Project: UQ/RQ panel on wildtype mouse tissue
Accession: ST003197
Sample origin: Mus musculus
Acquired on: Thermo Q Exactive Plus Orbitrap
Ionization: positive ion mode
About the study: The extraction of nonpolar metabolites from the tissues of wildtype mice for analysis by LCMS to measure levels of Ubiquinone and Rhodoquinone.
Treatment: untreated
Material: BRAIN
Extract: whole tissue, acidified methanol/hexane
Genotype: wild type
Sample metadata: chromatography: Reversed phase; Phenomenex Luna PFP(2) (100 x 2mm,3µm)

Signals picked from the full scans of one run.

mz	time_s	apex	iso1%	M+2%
763.550	1	6.5e4	-	-
835.518	1	6.0e4	-	-
856.534	1	6.5e4	-	-
908.516	2	5.2e4	-	-
848.460	2	4.6e4	-	-
862.511	2	4.2e4	-	-
822.478	2	2.7e4	-	-
834.537	3	9.8e4	-	-
856.511	3	5.9e4	-	-
928.776	3	3.8e4	-	-
793.318	3	5.5e4	-	-
639.565	4	2.6e4	-	-
822.460	4	4.4e4	-	-
792.072	5	2.9e4	-	-
928.757	5	3.9e4	-	-
781.047	5	2.7e4	-	-
856.513	5	6.3e4	-	-
860.523	5	5.3e4	-	-
911.566	5	3.9e4	-	-
908.511	5	5.1e4	-	-
813.676	6	8.3e4	-	-
793.865	6	4.9e4	-	-
785.649	6	4.4e4	-	-
908.512	6	5.0e4	-	-
763.552	6	6.5e4	-	-
877.507	6	4.8e4	-	-
862.513	7	3.8e4	-	-
869.466	7	3.6e4	-	-
819.577	7	7.2e4	-	-
863.546	7	2.6e4	-	-
730.842	7	2.5e4	-	-
866.474	7	3.1e4	-	-
883.548	7	4.7e4	-	-
743.554	7	3.6e4	-	-
841.548	7	2.6e4	-	-
860.536	8	5.6e4	-	-
708.515	8	3.2e4	-	-
721.564	8	4.6e4	-	-
894.492	8	2.8e4	-	-
928.766	8	4.5e4	-	-
869.482	9	3.2e4	-	-
762.590	9	9.1e4	-	-
792.069	9	3.0e4	-	-
878.581	9	6.1e4	-	-
882.534	9	7.9e4	-	-
911.557	9	4.2e4	53	-
792.949	10	3.2e4	-	-
785.642	10	4.3e4	-	-
839.538	10	6.0e4	-	-
834.537	10	1.0e5	-	-
860.524	10	5.3e4	-	-
862.531	10	3.2e4	-	-
785.559	10	4.4e4	-	-
856.527	11	6.9e4	-	-
743.556	11	3.0e4	-	-
856.519	11	7.5e4	-	-
928.772	11	4.7e4	-	-
912.562	11	2.9e4	-	-
858.508	12	5.9e4	-	-
785.646	12	4.4e4	-	-
822.605	12	2.9e4	-	-
804.034	12	2.6e4	-	-
835.537	12	4.9e4	-	-
803.568	12	4.3e4	-	-
800.522	12	3.8e4	-	-
856.530	13	6.5e4	-	-
792.067	13	2.8e4	-	-
841.546	13	2.5e4	-	-
877.520	13	3.7e4	-	-
835.515	14	4.6e4	-	-
835.525	14	6.6e4	-	-
821.591	14	4.4e4	-	-
848.461	14	3.7e4	-	-
862.528	14	3.6e4	-	-
877.506	14	3.5e4	-	-
792.162	14	3.2e4	-	-
925.514	14	3.1e4	-	-
789.530	14	5.4e4	-	-
763.566	14	4.0e4	-	-
861.524	14	3.0e4	-	-
856.519	14	7.7e4	-	-
848.482	14	3.2e4	-	-
877.517	14	3.7e4	-	-
883.527	14	3.5e4	-	-
866.480	15	3.1e4	-	-
908.512	15	4.9e4	-	-
785.649	15	4.4e4	-	-
811.618	15	2.7e4	-	-
850.490	15	2.8e4	-	-
769.851	16	3.9e4	-	-
792.064	16	2.8e4	-	-
850.485	16	3.0e4	-	-
811.605	16	2.7e4	-	-
869.471	16	4.4e4	-	-
804.032	16	2.8e4	-	-
834.586	16	8.7e4	-	-
860.527	17	5.9e4	-	-
792.162	17	3.1e4	-	-
841.550	17	2.8e4	-	-
820.017	17	2.6e4	-	-
768.929	17	3.0e4	-	-
758.223	17	2.8e4	-	-
928.584	17	2.6e4	-	-
792.063	18	2.9e4	-	-
831.525	18	7.8e4	-	-
835.518	18	5.6e4	-	-
819.568	18	4.1e4	-	-
912.564	18	2.4e4	-	-
835.541	18	5.1e4	-	-
816.545	18	1.1e5	-	-
866.480	18	3.2e4	-	-
858.518	18	7.7e4	-	-
819.579	18	4.4e4	-	-
908.508	18	4.2e4	-	-
928.763	19	4.7e4	-	-
803.566	19	3.7e4	-	-
792.063	19	2.8e4	-	-
811.527	19	3.4e4	-	-
743.550	19	3.3e4	-	-
623.502	19	2.7e4	-	-
680.477	19	3.5e4	-	-
850.482	19	2.9e4	-	-
857.524	20	4.5e4	-	-
816.558	20	1.0e5	-	-
822.460	20	6.0e4	-	-
877.509	20	3.7e4	-	-
867.484	20	2.5e4	-	-
825.478	20	2.5e4	-	-
908.524	20	4.0e4	-	-
763.589	20	4.1e4	-	-
928.773	20	5.0e4	-	-
769.267	21	4.2e4	-	-
785.641	21	4.8e4	-	-
835.519	21	5.8e4	-	-
819.567	21	3.5e4	-	-
877.525	21	3.1e4	-	-
816.691	21	9.0e4	-	-
928.762	21	4.8e4	-	-
824.479	21	2.9e4	-	-
816.545	21	1.0e5	-	-
860.521	22	5.9e4	-	-
856.516	22	7.5e4	-	-
877.512	22	3.6e4	-	-
928.581	22	2.8e4	-	-
811.612	22	3.2e4	-	-
792.799	22	4.3e4	-	-
839.533	22	4.3e4	-	-
877.518	23	3.2e4	-	-
861.529	23	3.2e4	-	-
692.531	23	3.9e4	-	-
823.483	23	3.4e4	-	-
708.519	23	2.8e4	-	-
788.026	23	2.7e4	-	-
800.532	23	6.4e4	51	-
839.535	23	4.9e4	-	-
819.578	23	4.1e4	-	-
850.496	23	2.5e4	-	-
787.602	23	6.9e4	-	-
850.484	24	2.6e4	-	-
866.474	24	3.1e4	-	-
758.222	24	2.5e4	-	-
763.593	24	4.2e4	-	-
792.800	24	4.4e4	-	-
817.549	24	2.8e4	-	-
834.586	24	1.0e5	-	-
796.027	24	2.7e4	-	-
803.561	24	4.0e4	-	-
878.563	24	3.3e4	-	-
858.520	24	7.3e4	-	-
800.533	24	7.0e4	-	-
883.529	24	4.1e4	-	-
762.546	25	6.9e4	-	-
840.551	25	3.2e4	67	-
860.529	25	5.3e4	-	-
835.519	25	5.2e4	-	-
856.513	25	7.3e4	-	-
831.528	25	6.7e4	-	-
844.507	25	2.7e4	-	-
765.521	25	4.8e4	-	-
858.513	25	6.8e4	-	-
881.514	25	4.6e4	-	-
792.060	25	3.0e4	-	-
768.929	26	3.2e4	-	-
880.509	26	6.1e4	-	-
721.556	26	7.1e4	-	-
906.601	26	3.9e4	-	-
785.563	27	1.1e5	-	-
769.015	27	2.8e4	-	-
830.551	27	1.2e5	-	-
915.546	27	2.7e4	-	-
743.556	27	3.5e4	-	-
857.545	28	2.9e4	-	-
637.544	28	3.8e4	-	-
688.527	28	3.7e4	-	-
812.518	28	5.5e4	-	-
900.745	28	5.0e4	-	-
880.548	28	4.2e4	-	-
768.929	28	4.1e4	-	-
903.751	28	2.7e4	-	-
831.567	28	8.3e4	-	-
792.800	28	5.6e4	-	-
844.546	28	3.6e4	-	-
768.788	28	8.8e4	-	-
954.784	28	7.7e4	63	-
902.759	28	6.4e4	-	-
819.576	28	5.8e4	-	-
776.794	28	5.6e4	-	-
739.550	28	4.8e4	-	-
634.448	28	4.7e4	-	-
730.435	28	2.6e4	-	-
812.652	28	1.1e5	-	-
776.264	28	7.5e4	-	-
731.872	28	4.8e4	-	-
717.566	28	4.1e4	-	-
768.322	29	1.1e5	-	-
776.856	29	8.3e4	-	-
611.538	29	5.0e4	-	-
708.518	29	4.1e4	-	-
801.694	29	9.3e4	-	-
776.323	29	6.7e4	-	-
879.576	29	6.5e4	-	-
714.545	29	5.1e4	-	-
678.475	29	3.8e4	-	-
901.750	29	3.2e4	-	-
721.566	29	8.0e4	-	-
822.604	29	7.4e4	-	-
773.079	29	7.0e4	-	-
869.570	29	6.2e4	68	-
765.520	29	6.0e4	-	-
751.090	29	4.8e4	-	-
983.615	29	4.0e4	-	-
644.129	29	3.9e4	-	-
886.755	29	3.7e4	-	-
881.576	29	3.7e4	-	-
644.496	29	3.7e4	-	-
768.180	29	3.7e4	-	-
872.713	29	3.0e4	-	-
674.510	29	3.0e4	-	-
843.553	29	6.5e4	-	-
620.433	29	3.9e4	-	-
980.602	29	2.9e4	-	-
947.490	29	2.5e4	-	-
988.694	29	4.7e4	-	-
989.666	29	4.6e4	-	-
776.795	29	4.6e4	-	-
987.678	29	3.4e4	-	-
975.621	29	6.2e4	44	-
959.626	29	5.1e4	-	-
859.552	29	3.8e4	-	-
876.537	29	2.8e4	-	-
951.628	30	8.4e4	54	-
910.569	30	7.9e4	60	-
871.588	30	3.8e4	-	-
933.568	30	6.4e4	-	-
738.544	30	6.7e4	-	-
835.539	30	5.8e4	-	-
721.559	30	5.8e4	-	-
803.571	30	4.4e4	-	-
934.581	30	3.6e4	-	-
813.543	30	8.9e4	-	-
911.556	30	4.0e4	-	-
840.548	30	3.6e4	-	-
626.518	30	3.4e4	-	-
846.488	30	2.8e4	-	-
882.531	31	5.0e4	-	-
860.525	31	4.4e4	67	-
928.594	31	2.5e4	-	-
859.532	31	6.2e4	-	-
903.582	31	3.2e4	-	-
600.501	31	2.6e4	-	-
880.508	31	6.8e4	67	-
869.480	31	2.9e4	-	-
601.513	31	2.6e4	-	-
876.522	31	4.7e4	56	-
800.535	31	7.1e4	-	-
803.561	31	4.2e4	-	-
800.023	31	2.9e4	-	-
892.491	31	2.9e4	-	-
941.485	31	2.7e4	-	-
862.525	31	2.5e4	-	-
664.119	31	8.3e4	-	-
789.533	31	6.3e4	-	-
860.514	31	4.8e4	-	-
852.501	31	4.7e4	-	-
902.598	31	4.5e4	-	-
801.686	31	3.8e4	-	-
846.487	31	3.4e4	50	-
822.470	31	2.8e4	-	-
861.529	31	2.7e4	-	-
868.482	32	4.9e4	-	-
889.572	32	6.3e4	-	-
857.524	32	3.9e4	-	-
630.547	32	3.4e4	-	-
883.534	32	3.3e4	-	-
777.271	32	3.3e4	-	-
839.546	32	3.9e4	-	-
615.175	32	6.7e4	-	-
958.589	32	2.4e4	-	-
938.623	32	1.1e5	54	-
922.627	32	8.3e4	61	-
876.662	32	5.7e4	-	-
890.622	32	5.3e4	51	-
830.567	33	1.2e5	46	-
864.616	33	5.8e4	49	-
976.546	33	5.4e4	75	-
982.606	33	5.1e4	68	38
968.550	33	4.1e4	-	-
960.591	33	3.8e4	-	-
934.599	33	3.0e4	68	-
992.563	33	2.7e4	-	-
624.189	33	2.5e4	-	-
755.586	33	8.1e4	-	-
952.561	33	4.2e4	89	-
835.519	33	3.4e4	-	-
627.204	33	7.0e4	23	-
844.529	33	3.8e4	-	-
969.531	33	3.6e4	-	-
961.563	33	3.7e4	67	41
821.508	34	2.8e4	-	-
842.460	34	3.2e4	-	-
789.531	35	9.0e4	-	-
829.550	35	2.5e4	-	-
820.521	35	4.5e4	-	-
821.509	35	3.6e4	-	-
850.480	35	3.1e4	-	-
866.452	35	7.1e4	-	-
925.512	35	3.6e4	-	-
890.447	35	2.9e4	-	-
801.547	35	3.0e4	-	-
858.517	36	8.2e4	-	-
830.503	36	7.8e4	60	-
881.517	36	4.3e4	-	-
811.519	36	3.3e4	-	-
785.583	36	2.6e4	-	-
834.522	36	1.1e5	-	-
876.503	36	4.3e4	-	-
926.519	36	2.6e4	-	-
823.483	36	2.5e4	-	-
846.475	36	4.1e4	-	-
867.448	36	4.0e4	-	-
813.542	36	1.1e5	-	-
911.556	36	4.1e4	-	-
941.476	36	3.9e4	53	-
874.484	36	3.5e4	-	-
835.527	36	5.9e4	-	-
839.541	36	5.3e4	-	-
902.593	36	3.0e4	-	-
803.584	36	3.2e4	-	-
762.541	37	5.6e4	-	-
889.575	37	4.5e4	-	-
861.520	37	2.6e4	-	-
776.794	37	3.4e4	-	-
877.514	37	2.5e4	-	-
867.473	37	2.7e4	-	-
805.555	38	5.9e4	-	-
821.592	38	4.3e4	-	-
878.563	38	2.7e4	-	-
727.548	38	1.0e5	-	-
878.579	38	3.5e4	-	-
768.181	38	3.0e4	-	-
817.541	38	2.9e4	-	-
749.526	38	9.5e4	-	-
768.264	38	8.4e4	-	-
792.249	38	5.6e4	-	-
765.524	38	4.4e4	-	-
768.788	38	5.4e4	-	-
777.270	38	3.1e4	-	-
654.548	38	2.8e4	-	-
708.514	38	2.6e4	-	-
688.528	38	2.5e4	-	-
707.538	38	4.8e4	-	-
857.525	38	3.4e4	-	-
714.544	38	3.1e4	49	-
739.549	38	2.9e4	-	-
813.682	39	9.1e4	-	-
762.595	39	8.9e4	41	-
889.579	39	3.6e4	-	-
606.553	39	3.3e4	-	-
928.582	39	2.7e4	-	-
820.583	39	8.2e4	-	-
785.569	39	7.6e4	-	-
840.549	39	3.7e4	-	-
692.523	39	3.5e4	-	-
717.560	39	2.8e4	-	-
643.282	39	2.5e4	-	-
621.301	39	1.0e5	35	-
735.567	39	7.1e4	-	-
835.537	39	4.8e4	-	-
603.295	39	3.7e4	43	-
638.331	39	3.0e4	-	-
758.224	39	2.5e4	-	-
797.588	39	5.9e4	-	-
792.311	39	4.7e4	-	-
743.555	39	2.7e4	-	-
823.490	39	2.5e4	-	-
787.598	39	6.5e4	-	-
821.590	39	4.2e4	-	-
902.580	39	3.2e4	-	-
814.670	40	4.6e4	-	-
822.484	40	3.5e4	-	-
